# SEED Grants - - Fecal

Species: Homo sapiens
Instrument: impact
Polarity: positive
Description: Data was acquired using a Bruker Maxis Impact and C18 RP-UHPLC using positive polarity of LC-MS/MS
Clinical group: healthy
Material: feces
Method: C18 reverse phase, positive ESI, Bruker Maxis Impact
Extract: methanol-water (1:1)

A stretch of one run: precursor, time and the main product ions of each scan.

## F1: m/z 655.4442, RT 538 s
- 305.164 0.027
- 337.110 0.126
- 338.113 0.138
- 339.116 0.030
- 632.445 0.052
- 632.950 0.038
- 652.086 0.031
- 652.427 0.040
- 653.448 0.046
- 655.446 1.000

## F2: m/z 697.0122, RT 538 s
- 117.092 0.952
- 157.106 0.720
- 175.134 0.643
- 389.257 1.000
- 447.299 0.797
- 505.345 0.736
- 563.384 0.610
- 621.426 0.670
- 679.472 0.696
- 695.483 0.531

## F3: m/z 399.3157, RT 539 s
- 147.121 0.030
- 397.333 0.038
- 399.315 1.000

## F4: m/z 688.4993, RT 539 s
- 117.093 1.000
- 175.136 0.768
- 313.204 0.419
- 389.259 0.906
- 447.299 0.997
- 505.342 0.663
- 563.387 0.631
- 621.428 0.572
- 655.447 0.419
- 686.466 0.534

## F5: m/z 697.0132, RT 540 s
- 117.092 0.849
- 175.137 0.601
- 186.127 0.352
- 233.179 0.380
- 389.257 0.684
- 447.301 1.000
- 505.345 0.764
- 563.385 0.543
- 621.426 0.405
- 679.474 0.450

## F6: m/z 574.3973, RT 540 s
- 226.956 0.024
- 261.112 0.062
- 337.110 0.175
- 338.113 0.031
- 339.119 0.018
- 365.141 0.062
- 571.428 0.343
- 572.038 0.018
- 572.432 0.163
- 574.399 1.000

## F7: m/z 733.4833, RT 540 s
- 699.490 1.000
- 699.993 0.779
- 700.493 0.376
- 700.992 0.164
- 707.473 0.043
- 707.983 0.034
- 731.541 0.056

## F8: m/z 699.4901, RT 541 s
- 117.092 0.008
- 389.258 0.006
- 447.299 0.007
- 505.341 0.006
- 563.389 0.006
- 699.490 1.000

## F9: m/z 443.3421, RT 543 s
- 90.976 0.040
- 177.166 0.045
- 389.181 0.064
- 440.370 0.068
- 441.342 0.149
- 443.340 1.000

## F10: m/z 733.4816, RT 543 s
- 698.482 0.141
- 698.982 0.077
- 699.490 1.000
- 699.992 0.777
- 700.492 0.416
- 700.996 0.174
- 701.504 0.044
- 730.516 0.041
- 731.473 0.038
- 731.543 0.060

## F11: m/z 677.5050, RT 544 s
- 175.137 0.067
- 337.110 0.509
- 338.116 0.096
- 365.142 1.000
- 366.145 0.184
- 538.532 0.040
- 637.379 0.050
- 674.455 0.108
- 674.498 0.088
- 675.469 0.102

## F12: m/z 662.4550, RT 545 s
- 101.061 0.036
- 365.142 0.024
- 599.440 0.056
- 658.940 0.061
- 659.438 0.071
- 659.511 0.097
- 659.952 0.029
- 660.445 0.027
- 660.522 0.049
- 662.453 1.000

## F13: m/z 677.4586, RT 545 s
- 337.111 0.560
- 338.113 0.101
- 365.141 1.000
- 366.145 0.287
- 538.527 0.058
- 603.418 0.042
- 674.443 0.047
- 674.500 0.068
- 675.457 0.087
- 677.460 0.887

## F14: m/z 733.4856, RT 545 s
- 599.438 0.118
- 698.482 0.476
- 698.982 0.365
- 699.489 0.883
- 699.992 1.000
- 700.496 0.309
- 700.999 0.124
- 729.516 0.163
- 730.017 0.298
- 730.517 0.153

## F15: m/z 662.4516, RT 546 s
- 101.061 0.023
- 365.135 0.024
- 599.442 0.083
- 658.938 0.074
- 659.442 0.099
- 659.518 0.105
- 659.946 0.022
- 660.452 0.038
- 660.522 0.044
- 662.454 1.000

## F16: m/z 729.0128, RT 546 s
- 599.439 0.046
- 698.479 0.034
- 698.990 0.024
- 699.487 0.083
- 699.995 0.036
- 725.484 0.079
- 725.985 0.050
- 727.463 0.055
- 727.510 0.051
- 729.015 1.000

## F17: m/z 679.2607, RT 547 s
- 337.111 0.479
- 338.114 0.136
- 365.142 1.000
- 366.146 0.206
- 367.150 0.031
- 676.437 0.035
- 677.385 0.034
- 677.460 0.456

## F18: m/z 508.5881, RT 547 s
- 240.923 0.029
- 342.888 0.029
- 505.349 0.033
- 508.592 1.000

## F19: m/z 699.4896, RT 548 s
- 226.956 0.024
- 349.186 0.010
- 447.299 0.011
- 662.452 0.017
- 662.953 0.024
- 696.471 0.018
- 696.970 0.019
- 697.471 0.040
- 697.978 0.049
- 699.488 1.000

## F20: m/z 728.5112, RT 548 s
- 117.092 0.007
- 175.136 0.008
- 389.257 0.006
- 447.302 0.008
- 599.437 0.012
- 724.486 0.006
- 724.983 0.053
- 725.483 0.040
- 725.984 0.014
- 728.511 1.000

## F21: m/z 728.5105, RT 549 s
- 117.093 0.008
- 175.136 0.006
- 389.257 0.008
- 447.300 0.007
- 505.341 0.007
- 599.440 0.006
- 724.983 0.025
- 725.482 0.016
- 725.987 0.007
- 728.512 1.000

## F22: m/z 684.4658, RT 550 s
- 365.139 0.014
- 367.147 0.017
- 661.460 0.040
- 661.965 0.036
- 662.465 0.018
- 680.956 0.100
- 681.452 0.082
- 681.961 0.036
- 682.463 0.012
- 684.465 1.000

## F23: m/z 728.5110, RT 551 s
- 117.092 0.005
- 175.137 0.006
- 389.257 0.006
- 447.299 0.009
- 505.342 0.006
- 563.384 0.006
- 621.429 0.006
- 724.982 0.009
- 725.482 0.009
- 728.511 1.000

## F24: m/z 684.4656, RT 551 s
- 87.044 0.012
- 366.142 0.013
- 661.460 0.040
- 661.969 0.027
- 662.472 0.020
- 680.958 0.088
- 681.457 0.078
- 681.958 0.023
- 682.462 0.014
- 684.466 1.000

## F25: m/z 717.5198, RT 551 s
- 117.092 0.970
- 175.135 0.716
- 389.257 1.000
- 447.301 0.863
- 505.345 0.920
- 563.387 0.704
- 621.432 0.572
- 679.472 0.576
- 684.967 0.422
- 715.546 0.452

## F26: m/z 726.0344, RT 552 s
- 117.092 0.297
- 157.107 0.166
- 175.136 0.217
- 389.258 0.321
- 447.298 0.324
- 505.344 0.287
- 563.391 0.169
- 621.429 0.168
- 723.408 0.174
- 724.480 1.000

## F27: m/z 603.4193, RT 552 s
- 129.989 0.017
- 365.142 0.049
- 582.391 0.017
- 600.418 0.027
- 600.453 0.023
- 601.422 0.085
- 601.474 0.056
- 603.420 1.000

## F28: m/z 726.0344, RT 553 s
- 117.093 0.365
- 157.107 0.321
- 175.135 0.312
- 389.256 0.537
- 447.299 0.476
- 505.344 0.458
- 563.386 0.475
- 621.429 0.518
- 679.471 0.308
- 724.481 1.000

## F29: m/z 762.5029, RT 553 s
- 727.504 0.039
- 728.512 1.000
- 729.014 0.839
- 729.513 0.422
- 730.017 0.167
- 730.517 0.038
- 759.575 0.035

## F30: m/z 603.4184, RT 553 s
- 226.952 0.032
- 365.140 0.085
- 581.365 0.026
- 582.395 0.025
- 600.411 0.059
- 600.737 0.024
- 601.424 0.083
- 601.473 0.035
- 603.419 1.000

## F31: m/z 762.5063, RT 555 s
- 727.507 0.068
- 728.009 0.046
- 728.511 1.000
- 729.014 0.766
- 729.514 0.416
- 730.015 0.126

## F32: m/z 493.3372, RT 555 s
- 90.978 0.229
- 222.912 0.211
- 240.922 0.832
- 308.910 0.453
- 322.872 0.224
- 361.201 0.684
- 400.848 0.200
- 417.262 0.253
- 491.332 0.361
- 493.336 1.000

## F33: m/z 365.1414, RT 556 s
- 90.976 0.381
- 158.967 0.283
- 226.956 0.123
- 243.107 0.043
- 300.890 0.101
- 365.142 1.000

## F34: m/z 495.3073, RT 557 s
- 90.977 0.114
- 158.968 0.130
- 226.954 0.205
- 300.894 0.032
- 400.853 0.042
- 493.343 0.070
- 493.665 0.058
- 495.307 1.000

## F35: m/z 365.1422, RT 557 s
- 90.977 0.604
- 158.967 0.277
- 226.954 0.103
- 243.105 0.120
- 282.877 0.052
- 300.889 0.137
- 365.144 1.000

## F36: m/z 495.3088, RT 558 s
- 90.978 0.084
- 158.967 0.162
- 226.953 0.128
- 300.887 0.034
- 360.856 0.036
- 492.670 0.027
- 493.332 0.038
- 493.673 0.027
- 495.308 1.000

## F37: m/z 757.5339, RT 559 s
- 117.092 0.009
- 727.505 0.016
- 728.005 0.010
- 728.511 0.034
- 729.014 0.013
- 754.001 0.015
- 754.505 0.015
- 755.487 0.010
- 755.575 0.011
- 757.533 1.000

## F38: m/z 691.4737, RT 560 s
- 216.922 0.032
- 226.956 0.077
- 687.956 0.035
- 688.127 0.086
- 688.455 0.236
- 688.793 0.098
- 689.124 0.038
- 689.472 0.091
- 689.524 0.169
- 691.473 1.000

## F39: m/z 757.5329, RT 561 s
- 117.093 0.006
- 175.134 0.006
- 186.126 0.006
- 389.254 0.008
- 447.301 0.006
- 563.387 0.006
- 621.427 0.006
- 728.509 0.005
- 755.528 0.008
- 757.533 1.000

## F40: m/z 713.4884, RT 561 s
- 87.044 0.010
- 399.217 0.006
- 447.290 0.006
- 563.382 0.007
- 690.494 0.024
- 690.980 0.020
- 691.486 0.018
- 709.972 0.012
- 710.468 0.007
- 713.487 1.000

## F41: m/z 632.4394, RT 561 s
- 158.967 0.085
- 226.954 0.160
- 362.935 0.018
- 629.420 0.079
- 629.505 0.048
- 629.760 0.025
- 630.070 0.020
- 630.107 0.028
- 630.422 0.039
- 632.439 1.000

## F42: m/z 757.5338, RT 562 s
- 117.093 0.006
- 389.258 0.006
- 447.301 0.009
- 505.342 0.009
- 563.384 0.006
- 621.427 0.007
- 757.533 1.000

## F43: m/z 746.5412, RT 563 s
- 117.093 0.611
- 175.136 0.519
- 389.255 0.657
- 447.300 1.000
- 505.345 0.618
- 563.383 0.644
- 621.429 0.522
- 679.471 0.514
- 713.485 0.478
- 713.995 0.461

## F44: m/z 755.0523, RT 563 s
- 117.092 0.712
- 175.135 0.672
- 186.127 0.565
- 389.258 0.757
- 447.300 1.000
- 505.344 0.931
- 563.383 0.761
- 621.427 0.695
- 679.475 0.545
- 737.515 0.499

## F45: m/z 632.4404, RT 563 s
- 158.966 0.069
- 226.955 0.141
- 629.420 0.068
- 629.496 0.035
- 629.755 0.034
- 630.085 0.047
- 630.425 0.033
- 630.750 0.018
- 630.915 0.020
- 632.442 1.000

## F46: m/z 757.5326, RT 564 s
- 117.093 0.006
- 389.257 0.006
- 447.300 0.008
- 505.342 0.007
- 563.389 0.006
- 757.533 1.000

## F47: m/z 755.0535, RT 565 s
- 117.093 0.683
- 175.134 0.542
- 186.127 0.517
- 389.259 0.672
- 447.299 1.000
- 505.343 0.986
- 563.385 0.990
- 621.427 0.704
- 679.470 0.573
- 737.515 0.520

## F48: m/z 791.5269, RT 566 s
- 756.522 0.050
- 757.022 0.053
- 757.532 1.000
- 758.034 0.838
- 758.535 0.474
- 759.038 0.144
- 759.538 0.030

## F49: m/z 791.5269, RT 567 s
- 756.524 0.082
- 757.025 0.051
- 757.533 1.000
- 758.034 0.801
- 758.537 0.413
- 759.037 0.154
- 759.535 0.030

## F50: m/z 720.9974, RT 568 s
- 226.957 0.070
- 490.820 0.055
- 717.125 0.048
- 717.471 0.130
- 717.562 0.128
- 717.804 0.064
- 718.512 0.056
- 718.562 0.081
- 719.465 0.062
- 720.995 1.000

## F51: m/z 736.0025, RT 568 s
- 117.093 0.080
- 157.126 0.049
- 226.952 0.071
- 554.524 0.065
- 555.523 0.049
- 572.543 0.063
- 732.493 0.083
- 732.825 0.083
- 734.490 0.089
- 736.001 1.000

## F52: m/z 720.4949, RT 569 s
- 101.059 0.034
- 226.952 0.046
- 716.801 0.095
- 717.137 0.102
- 717.474 0.104
- 717.557 0.140
- 717.803 0.052
- 718.486 0.023
- 718.568 0.044
- 720.496 1.000

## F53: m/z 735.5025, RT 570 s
- 117.091 0.083
- 175.134 0.042
- 226.955 0.065
- 304.273 0.041
- 661.471 0.040
- 731.812 0.097
- 732.152 0.117
- 732.486 0.131
- 732.821 0.092
- 735.501 1.000

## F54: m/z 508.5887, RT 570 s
- 158.964 0.017
- 184.890 0.020
- 240.922 0.032
- 492.560 0.019
- 508.589 1.000

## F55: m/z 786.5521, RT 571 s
- 117.093 0.012
- 563.381 0.009
- 621.436 0.013
- 756.527 0.035
- 757.025 0.025
- 757.534 0.109
- 758.034 0.072
- 758.540 0.027
- 783.609 0.018
- 786.553 1.000

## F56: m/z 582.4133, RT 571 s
- 158.966 0.056
- 226.954 0.031
- 240.921 0.076
- 308.910 0.053
- 330.889 0.072
- 348.907 0.026
- 579.434 0.029
- 580.422 0.060
- 580.854 0.026
- 582.414 1.000

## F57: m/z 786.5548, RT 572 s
- 117.092 0.008
- 389.260 0.007
- 447.300 0.009
- 505.342 0.006
- 563.387 0.008
- 737.514 0.006
- 757.531 0.013
- 758.034 0.006
- 783.603 0.006
- 786.554 1.000

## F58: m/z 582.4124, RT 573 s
- 226.956 0.100
- 240.920 0.061
- 267.161 0.037
- 308.907 0.050
- 330.892 0.089
- 337.110 0.036
- 348.901 0.052
- 579.423 0.033
- 580.421 0.094
- 582.416 1.000

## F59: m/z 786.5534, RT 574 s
- 117.092 0.006
- 175.135 0.006
- 186.125 0.005
- 389.256 0.007
- 447.299 0.009
- 505.343 0.007
- 563.384 0.006
- 621.430 0.006
- 786.554 1.000

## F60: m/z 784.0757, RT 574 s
- 117.092 0.740
- 175.137 0.582
- 186.128 0.588
- 389.257 0.778
- 447.297 1.000
- 505.344 0.804
- 563.386 0.845
- 621.429 0.601
- 679.468 0.448
- 737.515 0.450
